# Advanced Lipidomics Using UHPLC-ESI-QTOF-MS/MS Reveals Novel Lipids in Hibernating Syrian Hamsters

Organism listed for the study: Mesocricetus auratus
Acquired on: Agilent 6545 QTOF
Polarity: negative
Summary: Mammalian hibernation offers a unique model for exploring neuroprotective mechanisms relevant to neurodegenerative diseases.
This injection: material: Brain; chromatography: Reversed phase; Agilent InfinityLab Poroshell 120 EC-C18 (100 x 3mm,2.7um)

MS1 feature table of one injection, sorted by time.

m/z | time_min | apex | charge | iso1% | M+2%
667.5984 | 11.43 | 2.0e3 | 1 | 47 | -
797.5683 | 11.43 | 9.6e2 | 1 | 67 | -
924.5921 | 11.43 | 6.0e2 | - | - | -
515.4460 | 11.43 | 5.7e2 | - | - | -
520.2804 | 11.43 | 5.1e2 | - | - | -
860.5637 | 11.43 | 4.7e2 | - | - | -
910.6235 | 11.44 | 1.3e3 | 1 | 46 | -
482.2986 | 11.44 | 4.9e2 | - | - | -
353.2140 | 11.44 | 4.7e2 | - | - | -
868.0009 | 11.44 | 4.4e2 | - | - | -
885.6412 | 11.46 | 3.3e3 | 1 | 50 | 26
964.6701 | 11.46 | 2.0e3 | 1 | 61 | 18
936.6380 | 11.46 | 1.3e3 | 1 | 58 | -
908.6588 | 11.46 | 1.0e3 | 1 | 51 | -
253.2166 | 11.46 | 7.1e2 | - | - | -
868.6126 | 11.47 | 3.5e3 | 1 | 55 | 25
241.2167 | 11.47 | 1.5e3 | - | - | -
656.5813 | 11.47 | 1.1e3 | 1 | 50 | -
978.6456 | 11.47 | 1.0e3 | 1 | 60 | -
854.6486 | 11.47 | 8.3e2 | 1 | 34 | -
1046.6728 | 11.47 | 7.0e2 | 1 | 64 | -
914.6031 | 11.47 | 6.7e2 | 1 | 80 | -
850.5577 | 11.47 | 6.3e2 | - | - | -
157.1228 | 11.47 | 4.9e2 | - | - | -
768.5543 | 11.49 | 2.6e3 | 1 | 50 | -
701.5344 | 11.49 | 1.2e3 | - | - | -
839.6378 | 11.49 | 9.7e2 | - | - | -
773.5811 | 11.49 | 8.2e2 | 1 | 74 | -
886.5762 | 11.49 | 7.7e2 | 1 | 54 | 50
800.6230 | 11.49 | 5.5e2 | - | - | -
1026.6037 | 11.49 | 5.3e2 | - | - | -
525.4670 | 11.49 | 5.1e2 | - | - | -
784.5167 | 11.49 | 4.5e2 | - | - | -
950.6046 | 11.50 | 9.0e2 | - | - | -
986.5842 | 11.50 | 6.9e2 | 1 | 74 | 44
739.5631 | 11.50 | 6.5e2 | 1 | 55 | -
524.3326 | 11.50 | 6.2e2 | - | - | -
440.3821 | 11.50 | 5.2e2 | - | - | -
306.2179 | 11.50 | 4.9e2 | - | - | -
863.6374 | 11.50 | 4.9e2 | - | - | -
932.6469 | 11.51 | 2.4e3 | 1 | 60 | 24
876.5725 | 11.51 | 2.3e3 | 1 | 57 | 18
676.5681 | 11.51 | 1.8e3 | - | - | -
1634.2278 | 11.51 | 1.6e3 | 1 | 82 | 43
922.6595 | 11.51 | 1.4e3 | 1 | 46 | -
866.6496 | 11.51 | 9.8e2 | 1 | 45 | -
887.4998 | 11.51 | 8.5e2 | 1 | 51 | -
958.5758 | 11.51 | 8.4e2 | - | - | -
800.5429 | 11.51 | 5.7e2 | - | - | -
651.5212 | 11.52 | 3.7e3 | 1 | 40 | -
822.5802 | 11.52 | 2.0e3 | 1 | 65 | 52
1070.6378 | 11.52 | 7.3e2 | 1 | 47 | -
675.5695 | 11.52 | 5.8e2 | - | - | -
751.5640 | 11.52 | 4.7e2 | - | - | -
690.5781 | 11.52 | 4.4e2 | - | - | -
1174.6324 | 11.54 | 1.5e3 | 1 | 63 | 27
519.2779 | 11.54 | 1.1e3 | - | - | -
783.5145 | 11.54 | 8.6e2 | - | - | -
405.2847 | 11.54 | 6.6e2 | - | - | -
951.6111 | 11.54 | 4.7e2 | - | - | -
194.0815 | 11.54 | 4.5e2 | - | - | -
878.6382 | 11.55 | 3.3e3 | 1 | 69 | -
983.0048 | 11.55 | 1.2e3 | - | - | -
850.5999 | 11.55 | 1.0e3 | - | - | -
582.3928 | 11.55 | 8.4e2 | - | - | -
865.5168 | 11.55 | 5.1e2 | - | - | -
213.1854 | 11.55 | 5.1e2 | - | - | -
954.6394 | 11.57 | 2.1e3 | 1 | 57 | 24
904.6523 | 11.57 | 1.1e3 | 1 | 59 | -
1036.6378 | 11.57 | 9.7e2 | 1 | 52 | -
292.2028 | 11.57 | 6.2e2 | - | - | -
221.1539 | 11.57 | 5.2e2 | - | - | -
120.0389 | 11.57 | 4.4e2 | - | - | -
996.6570 | 11.58 | 2.1e3 | 1 | 54 | -
869.6713 | 11.58 | 1.7e3 | 1 | 59 | -
864.5722 | 11.58 | 1.7e3 | - | - | -
936.6356 | 11.58 | 1.3e3 | 1 | 53 | -
1064.8361 | 11.58 | 5.9e2 | - | - | -
294.1795 | 11.58 | 5.7e2 | - | - | -
466.3090 | 11.59 | 3.1e3 | - | - | -
854.6336 | 11.59 | 2.5e3 | 1 | 58 | -
932.6116 | 11.59 | 2.3e3 | 1 | 68 | -
904.5812 | 11.59 | 1.8e3 | 1 | 63 | -
1518.1901 | 11.59 | 1.7e3 | 1 | 97 | -
853.5880 | 11.59 | 1.6e3 | - | - | -
1018.6383 | 11.59 | 1.3e3 | 1 | 43 | -
470.3022 | 11.59 | 1.2e3 | - | - | -
900.6897 | 11.59 | 1.1e3 | 1 | 37 | -
383.3161 | 11.59 | 9.6e2 | - | - | -
1056.8984 | 11.59 | 9.4e2 | - | - | -
1050.8202 | 11.59 | 8.7e2 | - | - | -
1100.6420 | 11.59 | 5.0e2 | - | - | -
412.2779 | 11.59 | 4.9e2 | - | - | -
412.3509 | 11.59 | 4.5e2 | - | - | -
743.5591 | 11.60 | 2.6e3 | - | - | -
751.5496 | 11.60 | 2.4e3 | - | - | -
990.5626 | 11.60 | 1.8e3 | 1 | 50 | -
829.5659 | 11.60 | 1.8e3 | - | - | -
1072.5659 | 11.60 | 8.2e2 | - | - | -
253.0821 | 11.60 | 6.4e2 | - | - | -
1002.5626 | 11.60 | 5.8e2 | - | - | -
940.6689 | 11.62 | 2.9e3 | 1 | 58 | 24
714.5430 | 11.62 | 2.7e3 | 1 | 55 | -
912.6382 | 11.62 | 2.3e3 | 1 | 48 | -
99.9713 | 11.62 | 1.5e3 | - | - | -
1054.6440 | 11.62 | 1.4e3 | - | - | -
958.6279 | 11.62 | 1.2e3 | 1 | 59 | -
1022.6720 | 11.62 | 1.0e3 | 1 | 65 | -
796.5548 | 11.62 | 1.0e3 | - | - | -
1044.6531 | 11.62 | 7.5e2 | - | - | -
998.6584 | 11.62 | 7.4e2 | - | - | -
962.6524 | 11.62 | 6.8e2 | - | - | -
865.6540 | 11.62 | 4.3e2 | - | - | -
680.5445 | 11.63 | 3.1e3 | 1 | 59 | -
602.5282 | 11.63 | 2.6e3 | 1 | 51 | 29
776.5592 | 11.63 | 2.4e3 | - | - | -
566.5506 | 11.63 | 2.3e3 | 1 | 41 | -
884.6637 | 11.63 | 1.7e3 | 1 | 55 | -
737.5927 | 11.63 | 1.5e3 | 1 | 67 | -
966.6316 | 11.63 | 8.9e2 | 1 | 49 | 67
802.5123 | 11.63 | 6.2e2 | - | - | -
393.3171 | 11.63 | 5.6e2 | - | - | -
769.5743 | 11.64 | 2.2e3 | - | - | -
799.5990 | 11.64 | 1.8e3 | - | - | -
948.6716 | 11.64 | 1.4e3 | 1 | 59 | -
411.3469 | 11.64 | 1.3e3 | - | - | -
934.5777 | 11.64 | 1.2e3 | 1 | 48 | -
501.2707 | 11.64 | 8.4e2 | - | - | -
938.6021 | 11.64 | 6.8e2 | - | - | -
1090.8488 | 11.64 | 6.6e2 | - | - | -
1030.6735 | 11.64 | 6.3e2 | - | - | -
830.6310 | 11.64 | 6.1e2 | - | - | -
483.2981 | 11.64 | 5.4e2 | - | - | -
341.2689 | 11.64 | 4.9e2 | - | - | -
127.0753 | 11.64 | 4.6e2 | - | - | -
970.6289 | 11.65 | 2.6e3 | 1 | 56 | -
898.6229 | 11.65 | 2.2e3 | 1 | 56 | -
395.3133 | 11.65 | 2.0e3 | 1 | 31 | -
942.5972 | 11.65 | 1.8e3 | 1 | 68 | -
944.6106 | 11.65 | 1.4e3 | 1 | 68 | -
551.4864 | 11.65 | 1.3e3 | - | - | -
903.6244 | 11.65 | 1.2e3 | - | - | -
1008.6562 | 11.65 | 1.2e3 | 1 | 72 | -
916.5784 | 11.65 | 1.1e3 | 1 | 70 | -
369.3005 | 11.65 | 9.8e2 | - | - | -
938.7065 | 11.65 | 7.8e2 | - | - | -
1030.6394 | 11.65 | 7.6e2 | - | - | -
834.5639 | 11.65 | 6.8e2 | - | - | -
119.9237 | 11.65 | 6.3e2 | - | - | -
896.6610 | 11.66 | 2.7e3 | 1 | 57 | -
824.6172 | 11.66 | 2.5e3 | 1 | 59 | -
1034.6723 | 11.66 | 2.1e3 | 1 | 64 | -
594.5451 | 11.66 | 1.3e3 | - | - | -
740.5593 | 11.66 | 1.3e3 | - | - | -
741.5880 | 11.66 | 1.2e3 | - | - | -
1057.6577 | 11.66 | 9.5e2 | - | - | -
171.1020 | 11.66 | 9.5e2 | - | - | -
487.2544 | 11.66 | 8.6e2 | - | - | -
689.5564 | 11.66 | 7.8e2 | - | - | -
883.6123 | 11.66 | 7.8e2 | - | - | -
705.5746 | 11.66 | 7.5e2 | - | - | -
990.6513 | 11.68 | 3.2e3 | 1 | 57 | -
855.5812 | 11.68 | 2.4e3 | 1 | 52 | 27
397.3313 | 11.68 | 1.4e3 | - | - | -
702.6030 | 11.68 | 1.1e3 | - | - | -
879.6520 | 11.68 | 1.1e3 | - | - | -
920.5597 | 11.68 | 1.0e3 | 1 | 54 | -
865.5761 | 11.68 | 1.0e3 | - | - | -
708.6138 | 11.68 | 8.0e2 | - | - | -
682.5985 | 11.68 | 6.3e2 | - | - | -
482.4277 | 11.68 | 6.0e2 | - | - | -
461.3350 | 11.68 | 4.8e2 | - | - | -
110.9916 | 11.68 | 4.7e2 | - | - | -
670.5976 | 11.69 | 2.8e3 | 1 | 49 | -
269.2478 | 11.69 | 1.9e3 | - | - | -
96.9758 | 11.69 | 1.6e3 | - | - | -
441.2617 | 11.69 | 1.5e3 | 1 | 40 | -
983.6645 | 11.69 | 1.4e3 | - | - | -
699.5875 | 11.69 | 1.2e3 | - | - | -
519.3489 | 11.69 | 1.1e3 | - | - | -
639.5187 | 11.69 | 1.0e3 | - | - | -
297.2791 | 11.69 | 9.6e2 | - | - | -
702.5638 | 11.69 | 7.2e2 | - | - | -
1065.6671 | 11.69 | 6.9e2 | - | - | -
653.4988 | 11.69 | 6.2e2 | - | - | -
389.2894 | 11.69 | 6.1e2 | - | - | -
403.2636 | 11.69 | 5.9e2 | - | - | -
485.2577 | 11.69 | 5.7e2 | - | - | -
79.9646 | 11.69 | 5.6e2 | - | - | -
725.5830 | 11.69 | 4.9e2 | - | - | -
887.6571 | 11.70 | 3.3e3 | - | - | -
901.6629 | 11.70 | 2.3e3 | 1 | 62 | -
425.3626 | 11.70 | 2.0e3 | 1 | 31 | -
677.5396 | 11.70 | 1.6e3 | 1 | 59 | -
878.6489 | 11.70 | 9.2e2 | - | - | -
946.5757 | 11.70 | 9.1e2 | 1 | 56 | -
830.5935 | 11.70 | 8.6e2 | - | - | -
82.9769 | 11.70 | 4.9e2 | - | - | -
692.5456 | 11.71 | 3.5e3 | 1 | 60 | -
916.6186 | 11.71 | 3.3e3 | 1 | 65 | -
884.6841 | 11.71 | 3.2e3 | 1 | 55 | -
871.6325 | 11.71 | 2.7e3 | - | - | -
863.6831 | 11.71 | 2.4e3 | 1 | 55 | -
888.5853 | 11.71 | 2.2e3 | 1 | 58 | 40
838.5571 | 11.71 | 2.1e3 | 1 | 52 | -
578.5508 | 11.71 | 2.1e3 | 1 | 47 | -
856.6640 | 11.71 | 2.0e3 | - | - | -
827.6253 | 11.71 | 1.9e3 | - | - | -
703.5735 | 11.71 | 1.8e3 | 1 | 50 | -
981.6652 | 11.71 | 1.6e3 | - | - | -
482.2987 | 11.71 | 1.3e3 | - | - | -
1002.6439 | 11.71 | 1.3e3 | 1 | 54 | -
889.6940 | 11.71 | 1.2e3 | - | - | -
919.6261 | 11.71 | 1.2e3 | - | - | -
691.5532 | 11.71 | 9.7e2 | - | - | -
938.6544 | 11.71 | 9.6e2 | - | - | -
340.3297 | 11.71 | 9.5e2 | - | - | -
966.6842 | 11.71 | 9.3e2 | 1 | 58 | -
945.6875 | 11.71 | 9.3e2 | - | - | -
836.5615 | 11.71 | 8.7e2 | - | - | -
116.9722 | 11.71 | 6.9e2 | - | - | -
102.9318 | 11.71 | 6.5e2 | - | - | -
663.5217 | 11.71 | 6.1e2 | - | - | -
306.2177 | 11.71 | 5.9e2 | - | - | -
383.3519 | 11.71 | 5.4e2 | - | - | -
1002.5629 | 11.71 | 5.3e2 | - | - | -
683.5286 | 11.71 | 5.0e2 | - | - | -
212.0622 | 11.71 | 5.0e2 | - | - | -
213.1857 | 11.71 | 4.7e2 | - | - | -
918.6692 | 11.73 | 3.3e3 | 1 | 63 | -
652.5873 | 11.73 | 3.3e3 | 1 | 41 | -
782.6500 | 11.73 | 3.0e3 | 1 | 48 | -
521.2746 | 11.73 | 1.8e3 | 1 | 40 | -
934.6653 | 11.73 | 1.8e3 | - | - | -
924.6717 | 11.73 | 1.6e3 | - | - | -
443.2588 | 11.73 | 1.1e3 | 1 | 35 | 54
724.5791 | 11.73 | 1.0e3 | - | - | -
499.2743 | 11.73 | 9.0e2 | - | - | -
689.5477 | 11.73 | 7.7e2 | - | - | -
483.3030 | 11.73 | 7.6e2 | - | - | -
394.3164 | 11.73 | 7.3e2 | - | - | -
271.2274 | 11.73 | 7.0e2 | - | - | -
398.3344 | 11.73 | 6.2e2 | - | - | -
809.5828 | 11.73 | 5.5e2 | - | - | -
868.6082 | 11.73 | 4.8e2 | - | - | -
608.5618 | 11.74 | 3.6e3 | 1 | 44 | 19
671.5576 | 11.74 | 3.1e3 | 1 | 49 | -
836.6572 | 11.74 | 3.0e3 | 1 | 49 | -
470.2789 | 11.74 | 2.8e3 | 1 | 45 | -
668.5822 | 11.74 | 2.5e3 | 1 | 42 | -
880.6473 | 11.74 | 2.0e3 | - | - | -
1056.6577 | 11.74 | 1.6e3 | - | - | -
699.4784 | 11.74 | 1.4e3 | - | - | -
582.3822 | 11.74 | 1.2e3 | - | - | -
158.9747 | 11.74 | 1.2e3 | - | - | -
796.5767 | 11.74 | 9.1e2 | - | - | -
583.3700 | 11.74 | 9.1e2 | - | - | -
142.0196 | 11.74 | 8.6e2 | - | - | -
98.9394 | 11.74 | 8.6e2 | - | - | -
489.2508 | 11.74 | 6.9e2 | - | - | -
139.0227 | 11.74 | 6.8e2 | - | - | -
696.6111 | 11.74 | 6.3e2 | - | - | -
157.1227 | 11.74 | 5.9e2 | - | - | -
345.0146 | 11.74 | 5.6e2 | - | - | -
771.6200 | 11.74 | 5.4e2 | - | - | -
633.3655 | 11.74 | 4.9e2 | - | - | -
366.2703 | 11.74 | 4.7e2 | - | - | -
793.5600 | 11.75 | 3.5e3 | 1 | 51 | 62
213.0582 | 11.75 | 2.6e3 | - | - | -
387.0256 | 11.75 | 2.5e3 | - | - | -
305.0220 | 11.75 | 2.2e3 | - | - | -
634.5774 | 11.75 | 2.2e3 | 1 | 42 | -
469.0278 | 11.75 | 2.1e3 | - | - | -
439.3782 | 11.75 | 1.7e3 | - | - | -
347.0105 | 11.75 | 1.6e3 | - | - | -
697.5715 | 11.75 | 1.5e3 | 1 | 50 | -
694.5979 | 11.75 | 1.4e3 | 1 | 57 | -
582.3681 | 11.75 | 1.2e3 | - | - | -
871.5759 | 11.75 | 1.1e3 | - | - | -
670.5532 | 11.75 | 1.0e3 | - | - | -
593.0193 | 11.75 | 1.0e3 | - | - | -
429.0133 | 11.75 | 9.0e2 | - | - | -
447.2696 | 11.75 | 8.0e2 | - | - | -
939.6731 | 11.75 | 7.9e2 | - | - | -
675.0220 | 11.75 | 7.2e2 | - | - | -
899.6051 | 11.75 | 6.4e2 | - | - | -
752.5608 | 11.77 | 2.4e3 | - | - | -
828.6566 | 11.77 | 2.1e3 | 1 | 67 | -
936.6738 | 11.77 | 1.8e3 | - | - | -
804.6120 | 11.77 | 1.6e3 | 1 | 59 | -
393.1698 | 11.77 | 6.3e2 | - | - | -
183.0051 | 11.77 | 6.0e2 | - | - | -
450.3297 | 11.77 | 4.6e2 | - | - | -
794.6500 | 11.78 | 3.1e3 | 1 | 52 | -
942.5832 | 11.78 | 2.5e3 | 1 | 69 | -
365.2666 | 11.78 | 1.8e3 | - | - | -
455.2780 | 11.78 | 1.7e3 | - | - | -
511.0168 | 11.78 | 1.6e3 | - | - | -
1024.5837 | 11.78 | 1.3e3 | - | - | -
599.3450 | 11.78 | 1.3e3 | - | - | -
897.5926 | 11.78 | 1.3e3 | - | - | -
942.6371 | 11.78 | 1.0e3 | - | - | -
565.4379 | 11.78 | 8.8e2 | - | - | -
926.6235 | 11.78 | 7.7e2 | - | - | -
419.2380 | 11.78 | 7.1e2 | - | - | -
270.2515 | 11.78 | 5.3e2 | - | - | -
199.1697 | 11.78 | 4.5e2 | - | - | -
311.2951 | 11.80 | 3.5e3 | 1 | 32 | -
970.7168 | 11.80 | 2.4e3 | 1 | 58 | -
667.5622 | 11.80 | 2.4e3 | - | - | -
101.9335 | 11.80 | 1.6e3 | - | - | -
223.0205 | 11.80 | 1.4e3 | - | - | -
808.6653 | 11.80 | 9.9e2 | - | - | -
183.1019 | 11.80 | 9.3e2 | - | - | -
457.2760 | 11.80 | 8.8e2 | - | - | -
783.5930 | 11.80 | 8.8e2 | - | - | -
803.5799 | 11.80 | 6.4e2 | - | - | -
829.5852 | 11.80 | 6.1e2 | - | - | -
583.3801 | 11.80 | 6.1e2 | - | - | -
211.0619 | 11.81 | 3.3e3 | - | - | -
875.6568 | 11.81 | 2.9e3 | - | - | -
847.6683 | 11.81 | 2.8e3 | - | - | -
690.6031 | 11.81 | 2.5e3 | 1 | 50 | -
928.6710 | 11.81 | 2.1e3 | - | - | -
869.6362 | 11.81 | 2.1e3 | - | - | -
758.5779 | 11.81 | 1.0e3 | - | - | -
601.3420 | 11.81 | 8.0e2 | - | - | -
214.0596 | 11.81 | 8.0e2 | - | - | -
440.3816 | 11.81 | 5.9e2 | - | - | -
806.6284 | 11.83 | 1.4e3 | 1 | 52 | -
325.3103 | 11.83 | 1.3e3 | - | - | -
660.5930 | 11.83 | 1.1e3 | - | - | -
720.6110 | 11.83 | 9.9e2 | - | - | -
279.2319 | 11.83 | 9.3e2 | - | - | -
468.4124 | 11.83 | 5.2e2 | - | - | -
944.5923 | 11.84 | 1.0e3 | - | - | -
1636.2300 | 11.84 | 7.9e2 | 1 | 104 | -
639.4829 | 11.84 | 5.2e2 | - | - | -
910.6783 | 11.85 | 3.7e3 | 1 | 61 | -
924.6919 | 11.85 | 3.4e3 | 1 | 49 | 29
1150.8512 | 11.85 | 3.1e3 | 1 | 73 | 39
1136.8363 | 11.85 | 3.1e3 | 1 | 60 | 73
1102.8527 | 11.85 | 3.0e3 | 1 | 75 | 70
1080.9004 | 11.85 | 2.9e3 | 1 | 92 | -
1116.8673 | 11.85 | 2.8e3 | 1 | 64 | 49
1646.2942 | 11.85 | 2.6e3 | 1 | 115 | 68
909.6862 | 11.85 | 2.5e3 | - | - | -
934.6640 | 11.85 | 2.3e3 | 1 | 57 | -
1164.8674 | 11.85 | 2.2e3 | 1 | 75 | 36
1124.8360 | 11.85 | 2.1e3 | 1 | 62 | 32
1090.8490 | 11.85 | 1.9e3 | 1 | 72 | 38
1076.8362 | 11.85 | 1.9e3 | 1 | 68 | 30
1110.8207 | 11.85 | 1.8e3 | 1 | 68 | 47
956.7024 | 11.85 | 1.8e3 | 1 | 66 | -
952.7223 | 11.85 | 1.0e3 | 1 | 68 | -
954.6193 | 11.85 | 5.1e2 | - | - | -
1082.9146 | 11.86 | 3.5e3 | 1 | 66 | -
882.6671 | 11.86 | 2.2e3 | - | - | -
1130.8827 | 11.86 | 2.0e3 | 1 | 80 | -
1672.3093 | 11.86 | 2.0e3 | 1 | 112 | 64
898.6748 | 11.86 | 1.8e3 | 1 | 62 | -
1054.8851 | 11.86 | 1.7e3 | 1 | 73 | -
930.6872 | 11.86 | 1.4e3 | - | - | -
916.6710 | 11.86 | 1.2e3 | 1 | 78 | -
1122.8223 | 11.86 | 9.7e2 | 1 | 77 | -
815.6235 | 11.86 | 9.2e2 | - | - | -
1620.2793 | 11.86 | 9.1e2 | - | - | -
905.6358 | 11.86 | 2.1e3 | - | - | -
904.5890 | 11.86 | 1.5e3 | 1 | 60 | 100
610.5771 | 11.86 | 1.5e3 | 1 | 54 | -
662.6078 | 11.86 | 1.5e3 | 1 | 56 | -
878.5760 | 11.86 | 1.0e3 | - | - | -
914.6872 | 11.86 | 9.1e2 | - | - | -
805.6395 | 11.86 | 8.2e2 | - | - | -
879.6207 | 11.87 | 2.1e3 | - | - | -
640.5854 | 11.87 | 1.8e3 | - | - | -
319.2306 | 11.87 | 1.4e3 | - | - | -
822.6014 | 11.87 | 1.4e3 | - | - | -
982.6550 | 11.87 | 1.2e3 | 1 | 70 | -
519.3700 | 11.87 | 8.6e2 | - | - | -
668.5175 | 11.87 | 5.2e2 | - | - | -
291.1992 | 11.89 | 3.6e3 | 1 | 22 | -
918.6695 | 11.89 | 3.1e3 | 1 | 48 | -
118.9240 | 11.89 | 2.8e3 | - | - | -
305.2148 | 11.89 | 2.8e3 | 1 | 20 | -
408.2836 | 11.89 | 2.5e3 | - | - | -
962.6514 | 11.89 | 2.2e3 | 1 | 64 | -
1044.6535 | 11.89 | 1.9e3 | 1 | 66 | -
713.6034 | 11.89 | 1.9e3 | 1 | 47 | -
830.6724 | 11.89 | 1.7e3 | 1 | 60 | -
415.3056 | 11.89 | 1.7e3 | - | - | -
389.2906 | 11.89 | 1.4e3 | - | - | -
943.6416 | 11.89 | 1.3e3 | 1 | 75 | -
1152.6723 | 11.89 | 1.3e3 | - | - | -
915.6500 | 11.89 | 1.0e3 | - | - | -
849.7541 | 11.89 | 9.4e2 | - | - | -
919.5845 | 11.89 | 8.7e2 | - | - | -
383.1738 | 11.89 | 5.9e2 | - | - | -
1130.6893 | 11.89 | 5.7e2 | - | - | -
341.2688 | 11.89 | 5.1e2 | - | - | -
